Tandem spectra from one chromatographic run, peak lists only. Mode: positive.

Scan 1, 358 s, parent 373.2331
mz = [90.977,158.966,327.226,328.235,373.238];
i = [999,45,826,148,232];

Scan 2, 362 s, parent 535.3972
mz = [59.896,90.977,109.102,122.029,158.965,251.129,282.283,399.200,535.397];
i = [19,88,23,20,49,34,96,28,999];

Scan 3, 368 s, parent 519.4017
mz = [235.130,236.137,519.402];
i = [999,157,431];

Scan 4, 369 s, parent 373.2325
mz = [90.977,158.966,327.226,328.230,329.244,373.236];
i = [999,46,867,210,44,239];

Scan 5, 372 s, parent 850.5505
mz = [81.070,86.096,146.982,599.504,723.501,782.581,783.583];
i = [46,405,999,165,40,97,51];

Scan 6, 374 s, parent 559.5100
mz = [66.983,90.977,157.047,255.061,331.790,366.926,559.517];
i = [50,164,46,53,49,52,999];

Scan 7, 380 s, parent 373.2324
mz = [90.977,327.226,328.229,373.237];
i = [999,972,275,246];

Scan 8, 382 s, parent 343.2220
mz = [60.071,89.061,90.977,98.008,107.968,133.087,163.077,213.229,299.200,327.206,343.222];
i = [28,162,205,33,312,64,45,35,167,38,999];

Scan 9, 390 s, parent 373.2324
mz = [90.977,327.192,327.226,328.229,373.236];
i = [999,54,863,200,222];

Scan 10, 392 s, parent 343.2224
mz = [52.042,59.891,59.969,89.060,90.977,95.870,107.961,107.967,132.046,133.087,299.199,327.205,343.222];
i = [27,29,28,160,226,31,52,240,46,77,156,44,999];

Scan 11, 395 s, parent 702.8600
mz = [90.976,158.964,226.951,294.944,362.934];
i = [914,723,999,150,62];

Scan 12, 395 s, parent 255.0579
mz = [57.071,60.045,69.070,81.026,83.086,89.060,97.102,111.118,118.973,120.980,120.988,133.087,189.052,200.253,255.058];
i = [78,124,79,55,78,117,76,68,115,67,111,112,69,78,999];

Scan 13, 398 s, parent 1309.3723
mz = [73.047,91.057,149.047,155.033,167.058,225.044,237.083,238.084,239.097,285.014,299.061,355.070,356.075,357.074,359.034,371.103,571.677,721.331];
i = [142,999,107,60,300,102,734,102,113,371,542,602,122,98,280,78,75,76];

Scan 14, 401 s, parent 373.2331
mz = [90.977,327.226,328.230,373.235];
i = [968,999,232,261];

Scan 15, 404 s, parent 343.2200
mz = [61.074,89.060,90.977,106.997,107.968,133.087,163.076,299.198,343.221];
i = [35,175,158,38,214,70,68,108,999];

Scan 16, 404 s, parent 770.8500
mz = [65.981,86.097,90.977,93.041,145.890,158.964,184.074,212.205,226.952,257.900,289.310,294.943,362.930,450.715,637.081];
i = [45,61,669,45,42,752,931,40,999,48,49,233,67,58,53];

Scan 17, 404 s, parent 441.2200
mz = [59.061,73.029,90.977,121.066,158.965,271.156,327.227,328.236,373.232,374.244];
i = [141,48,812,46,40,49,999,198,716,201];

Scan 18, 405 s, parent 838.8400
mz = [59.997,73.029,90.977,98.854,121.856,124.879,158.964,176.931,226.951,362.929,483.658,617.060,729.928];
i = [50,99,496,55,46,60,607,50,999,116,59,58,76];

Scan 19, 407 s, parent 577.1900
mz = [90.977,164.922,201.759,273.868,285.783,327.226,328.235,373.232,374.244,509.212];
i = [693,78,59,53,62,901,213,999,279,90];

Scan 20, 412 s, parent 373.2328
mz = [90.977,327.226,328.229,373.235];
i = [874,999,228,198];

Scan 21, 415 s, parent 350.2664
mz = [90.977,206.953,208.793,274.892,283.092,304.260,305.268,311.128,350.266];
i = [73,55,59,68,102,900,254,76,999];

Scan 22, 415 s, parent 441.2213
mz = [59.061,62.982,71.086,90.977,126.989,166.182,170.966,271.157,289.317,327.227,328.235,373.232,374.243];
i = [189,40,46,981,45,46,84,74,56,999,298,954,307];

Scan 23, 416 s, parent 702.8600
mz = [90.977,158.964,226.931,226.951,227.958,294.938,362.934];
i = [795,774,52,999,42,150,82];

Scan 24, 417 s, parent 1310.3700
mz = [58.072,59.020,63.072,73.048,91.057,93.055,167.057,211.217,237.079,238.081,285.013,299.061,300.066,301.065,333.305,355.075,356.074,359.034,360.034,402.826,411.205,430.088,446.775,518.935,679.467,733.363,1176.060];
i = [52,52,56,258,999,70,130,68,613,79,261,466,77,75,69,383,152,304,100,66,69,94,71,75,73,74,91];

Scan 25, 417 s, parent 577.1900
mz = [90.977,327.226,328.234,373.232,374.243];
i = [710,738,204,999,282];

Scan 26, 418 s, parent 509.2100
mz = [89.060,90.976,327.226,328.234,373.232,374.242,500.906];
i = [63,590,905,240,999,244,47];

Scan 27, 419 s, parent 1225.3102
mz = [73.047,91.057,92.057,93.055,149.046,167.056,223.066,225.046,239.098,285.009,286.014,287.011,299.060,300.061,301.058,355.069,356.070,357.067,358.074,359.028,360.035,361.026,362.029,430.099,447.356];
i = [302,999,71,107,45,258,94,98,42,209,123,110,304,150,186,253,198,263,92,156,145,220,44,84,76];

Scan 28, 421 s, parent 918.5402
mz = [83.086,86.096,146.982,578.531,599.504,650.952,716.663,782.575,783.579,861.808];
i = [46,384,999,44,120,41,48,125,59,48];

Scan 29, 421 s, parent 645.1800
mz = [55.980,90.977,99.984,266.250,298.342,327.226,328.234,373.232,374.239];
i = [45,619,58,66,61,844,133,999,109];

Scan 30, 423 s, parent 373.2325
mz = [90.977,158.966,327.226,328.230,373.236];
i = [999,46,951,276,280];

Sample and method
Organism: Homo sapiens
Acquired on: Q Exactive
Preparation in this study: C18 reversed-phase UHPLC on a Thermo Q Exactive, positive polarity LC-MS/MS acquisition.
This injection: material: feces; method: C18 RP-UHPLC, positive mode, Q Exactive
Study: ONR HumanStudy
Tags: Sleep
Accession: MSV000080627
